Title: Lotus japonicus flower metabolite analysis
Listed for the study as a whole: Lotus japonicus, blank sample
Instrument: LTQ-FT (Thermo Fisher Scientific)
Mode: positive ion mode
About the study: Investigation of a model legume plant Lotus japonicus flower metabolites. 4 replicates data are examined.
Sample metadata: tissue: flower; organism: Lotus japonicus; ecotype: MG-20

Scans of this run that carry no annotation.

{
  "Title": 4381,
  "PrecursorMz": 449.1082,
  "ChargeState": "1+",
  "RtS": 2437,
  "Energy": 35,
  "MZ": [303.1422],
  "i": [1000]
}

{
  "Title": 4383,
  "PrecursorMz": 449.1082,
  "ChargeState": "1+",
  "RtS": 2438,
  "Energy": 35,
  "MZ": [303.1022],
  "i": [1000]
}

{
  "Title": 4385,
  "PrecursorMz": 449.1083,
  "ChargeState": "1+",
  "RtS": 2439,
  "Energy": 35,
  "MZ": [303.0350],
  "i": [1000]
}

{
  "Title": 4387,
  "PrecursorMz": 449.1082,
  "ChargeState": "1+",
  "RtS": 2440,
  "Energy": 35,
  "MZ": [303.0686],
  "i": [1000]
}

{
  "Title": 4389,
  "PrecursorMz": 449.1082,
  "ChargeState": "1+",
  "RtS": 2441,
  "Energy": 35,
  "MZ": [303.0855],
  "i": [1000]
}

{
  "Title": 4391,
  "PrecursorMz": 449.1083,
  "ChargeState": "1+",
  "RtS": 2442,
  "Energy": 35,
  "MZ": [303.1302],
  "i": [1000]
}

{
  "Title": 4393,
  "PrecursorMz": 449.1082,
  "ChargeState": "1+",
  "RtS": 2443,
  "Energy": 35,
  "MZ": [303.1131],
  "i": [1000]
}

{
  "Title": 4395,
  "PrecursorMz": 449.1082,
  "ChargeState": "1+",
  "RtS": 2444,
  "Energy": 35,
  "MZ": [303.1153],
  "i": [1000]
}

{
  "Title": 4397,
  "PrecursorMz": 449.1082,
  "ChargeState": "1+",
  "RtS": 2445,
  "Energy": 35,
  "MZ": [303.0724],
  "i": [1000]
}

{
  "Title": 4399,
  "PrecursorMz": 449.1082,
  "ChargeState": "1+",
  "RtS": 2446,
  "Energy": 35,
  "MZ": [303.0856],
  "i": [1000]
}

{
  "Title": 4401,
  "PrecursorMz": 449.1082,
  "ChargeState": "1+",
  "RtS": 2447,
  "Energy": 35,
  "MZ": [303.0645],
  "i": [1000]
}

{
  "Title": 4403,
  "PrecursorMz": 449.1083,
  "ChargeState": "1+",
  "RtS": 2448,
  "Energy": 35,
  "MZ": [303.0819],
  "i": [1000]
}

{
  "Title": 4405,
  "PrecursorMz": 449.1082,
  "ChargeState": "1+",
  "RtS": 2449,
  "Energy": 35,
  "MZ": [287.1458,303.1107],
  "i": [50,1000]
}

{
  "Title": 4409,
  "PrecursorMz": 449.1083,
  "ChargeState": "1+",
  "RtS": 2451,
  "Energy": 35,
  "MZ": [287.0804,303.0791,317.0469],
  "i": [70,1000,112]
}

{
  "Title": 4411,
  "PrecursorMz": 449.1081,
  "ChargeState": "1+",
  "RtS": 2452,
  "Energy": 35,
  "MZ": [287.0801,303.0782,317.1087],
  "i": [79,1000,266]
}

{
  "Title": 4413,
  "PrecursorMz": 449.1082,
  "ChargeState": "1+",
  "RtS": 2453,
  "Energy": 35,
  "MZ": [287.1083,303.0944,317.0840],
  "i": [95,1000,602]
}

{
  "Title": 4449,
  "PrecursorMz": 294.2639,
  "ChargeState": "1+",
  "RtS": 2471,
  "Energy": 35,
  "MZ": [249.0064,250.1011],
  "i": [1000,99]
}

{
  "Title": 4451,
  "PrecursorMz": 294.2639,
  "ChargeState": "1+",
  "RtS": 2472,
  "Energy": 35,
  "MZ": [249.0568,250.1207],
  "i": [1000,60]
}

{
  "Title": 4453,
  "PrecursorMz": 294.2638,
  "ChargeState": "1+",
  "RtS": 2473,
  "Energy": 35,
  "MZ": [249.0333,249.9919],
  "i": [1000,80]
}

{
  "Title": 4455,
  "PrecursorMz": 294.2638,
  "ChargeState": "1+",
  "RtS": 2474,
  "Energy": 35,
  "MZ": [249.0168,250.0694],
  "i": [1000,53]
}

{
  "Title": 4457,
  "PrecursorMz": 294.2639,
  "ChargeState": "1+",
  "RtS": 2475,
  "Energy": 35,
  "MZ": [249.0458,250.1297],
  "i": [1000,93]
}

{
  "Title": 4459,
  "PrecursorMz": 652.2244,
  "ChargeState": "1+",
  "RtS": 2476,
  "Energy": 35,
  "MZ": [291.1209,441.2201,469.8671,470.5722,562.2100,570.4459,606.7678,633.3122,634.3464,635.1456],
  "i": [411,43,142,1000,41,58,62,62,242,47]
}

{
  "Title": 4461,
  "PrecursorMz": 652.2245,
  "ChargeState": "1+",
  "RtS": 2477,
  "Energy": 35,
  "MZ": [291.0767,308.2943,308.9196,470.0032,470.6783,633.1062,633.8860,634.5010],
  "i": [374,194,717,272,1000,109,82,173]
}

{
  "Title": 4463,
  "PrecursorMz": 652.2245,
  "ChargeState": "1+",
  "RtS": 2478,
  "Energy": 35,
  "MZ": [245.1346,291.0706,308.2930,308.9177,470.0653,470.6880,633.2097,634.4160],
  "i": [44,429,220,795,263,1000,70,278]
}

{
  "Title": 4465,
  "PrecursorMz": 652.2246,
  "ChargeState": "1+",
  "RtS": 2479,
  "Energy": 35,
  "MZ": [290.9868,308.1941,308.8506,470.4882,633.3923,634.4235],
  "i": [324,167,524,1000,60,178]
}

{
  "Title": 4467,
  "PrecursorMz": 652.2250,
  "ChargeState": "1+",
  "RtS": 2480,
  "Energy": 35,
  "MZ": [291.0963,308.7573,441.0102,469.9012,470.7065,633.1707,634.3762],
  "i": [359,717,45,126,1000,89,247]
}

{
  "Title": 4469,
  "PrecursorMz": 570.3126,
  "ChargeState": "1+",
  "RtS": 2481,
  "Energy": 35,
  "MZ": [248.9189,287.2016,305.0368,517.0626,534.9407,552.8805],
  "i": [64,70,422,101,986,1000]
}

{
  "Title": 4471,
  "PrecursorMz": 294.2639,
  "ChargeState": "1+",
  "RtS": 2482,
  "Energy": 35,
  "MZ": [249.0051,249.9861],
  "i": [1000,83]
}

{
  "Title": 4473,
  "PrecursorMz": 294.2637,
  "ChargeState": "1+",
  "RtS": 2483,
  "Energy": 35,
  "MZ": [249.0173,250.0631],
  "i": [1000,83]
}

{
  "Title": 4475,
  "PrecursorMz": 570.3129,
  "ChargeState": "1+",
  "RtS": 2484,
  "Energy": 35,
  "MZ": [249.0101,287.1138,305.0699,516.9192,534.8976,552.8804],
  "i": [42,66,368,74,873,1000]
}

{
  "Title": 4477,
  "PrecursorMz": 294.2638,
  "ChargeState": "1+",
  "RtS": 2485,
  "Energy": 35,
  "MZ": [248.9960,250.1089],
  "i": [1000,96]
}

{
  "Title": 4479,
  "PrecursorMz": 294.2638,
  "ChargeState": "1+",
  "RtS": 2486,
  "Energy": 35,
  "MZ": [249.0405,250.1315],
  "i": [1000,78]
}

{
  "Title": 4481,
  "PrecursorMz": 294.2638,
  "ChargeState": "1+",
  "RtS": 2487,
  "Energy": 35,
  "MZ": [249.0103,250.1290],
  "i": [1000,89]
}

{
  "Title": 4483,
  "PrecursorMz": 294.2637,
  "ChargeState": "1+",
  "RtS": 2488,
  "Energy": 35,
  "MZ": [249.0162,250.0004],
  "i": [1000,99]
}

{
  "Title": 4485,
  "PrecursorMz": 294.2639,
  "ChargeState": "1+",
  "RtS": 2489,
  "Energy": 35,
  "MZ": [248.9957,250.0645],
  "i": [1000,43]
}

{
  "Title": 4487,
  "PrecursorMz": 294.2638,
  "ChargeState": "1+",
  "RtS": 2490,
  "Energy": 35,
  "MZ": [249.0196,250.0288],
  "i": [1000,81]
}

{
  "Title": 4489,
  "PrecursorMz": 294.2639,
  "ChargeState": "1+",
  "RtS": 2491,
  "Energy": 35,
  "MZ": [248.9763,250.0576],
  "i": [1000,64]
}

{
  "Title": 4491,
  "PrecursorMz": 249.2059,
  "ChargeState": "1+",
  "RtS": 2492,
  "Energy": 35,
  "MZ": [100.9648,114.9361,117.0953,172.9801,174.9716,230.9697],
  "i": [52,315,120,1000,63,60]
}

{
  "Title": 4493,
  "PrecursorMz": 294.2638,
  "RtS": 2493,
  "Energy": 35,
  "MZ": [248.9864,250.0574],
  "i": [1000,86]
}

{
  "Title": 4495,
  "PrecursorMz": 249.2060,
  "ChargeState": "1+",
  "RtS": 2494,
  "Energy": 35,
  "MZ": [101.1008,114.9825,116.9370,173.0124,175.0763,230.8940],
  "i": [53,334,141,1000,75,51]
}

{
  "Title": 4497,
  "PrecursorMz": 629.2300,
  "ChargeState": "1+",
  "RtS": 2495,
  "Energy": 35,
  "MZ": [585.1630,593.8752,611.1915,611.9026],
  "i": [100,367,125,1000]
}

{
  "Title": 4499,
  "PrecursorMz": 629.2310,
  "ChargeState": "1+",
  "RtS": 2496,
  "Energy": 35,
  "MZ": [585.2040,593.8178,611.9082],
  "i": [102,300,1000]
}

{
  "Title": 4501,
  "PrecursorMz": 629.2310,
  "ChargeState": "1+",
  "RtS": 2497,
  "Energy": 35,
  "MZ": [585.2065,593.7997,611.8865],
  "i": [102,327,1000]
}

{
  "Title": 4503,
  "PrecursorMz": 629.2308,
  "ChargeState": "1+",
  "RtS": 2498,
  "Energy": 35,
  "MZ": [585.1306,586.2339,593.9191,611.2693,611.9113],
  "i": [143,43,323,124,1000]
}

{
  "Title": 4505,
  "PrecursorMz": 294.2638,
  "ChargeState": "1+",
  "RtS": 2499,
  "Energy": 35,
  "MZ": [248.9798,250.0054],
  "i": [1000,99]
}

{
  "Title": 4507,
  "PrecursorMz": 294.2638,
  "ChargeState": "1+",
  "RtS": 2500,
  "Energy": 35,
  "MZ": [248.9978,249.9707],
  "i": [1000,89]
}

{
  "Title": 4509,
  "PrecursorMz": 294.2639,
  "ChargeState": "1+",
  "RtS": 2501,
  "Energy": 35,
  "MZ": [249.0282,250.0467],
  "i": [1000,69]
}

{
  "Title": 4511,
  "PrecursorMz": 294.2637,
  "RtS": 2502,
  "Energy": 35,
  "MZ": [248.9973,250.0820],
  "i": [1000,80]
}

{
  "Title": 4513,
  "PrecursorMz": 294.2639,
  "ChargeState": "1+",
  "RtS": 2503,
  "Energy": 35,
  "MZ": [249.0726,250.0485],
  "i": [1000,71]
}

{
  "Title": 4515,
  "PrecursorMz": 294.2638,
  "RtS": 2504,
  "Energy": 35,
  "MZ": [249.0179,250.0348],
  "i": [1000,93]
}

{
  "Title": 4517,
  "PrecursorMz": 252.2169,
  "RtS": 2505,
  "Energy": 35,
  "MZ": [207.0931,208.2047],
  "i": [1000,90]
}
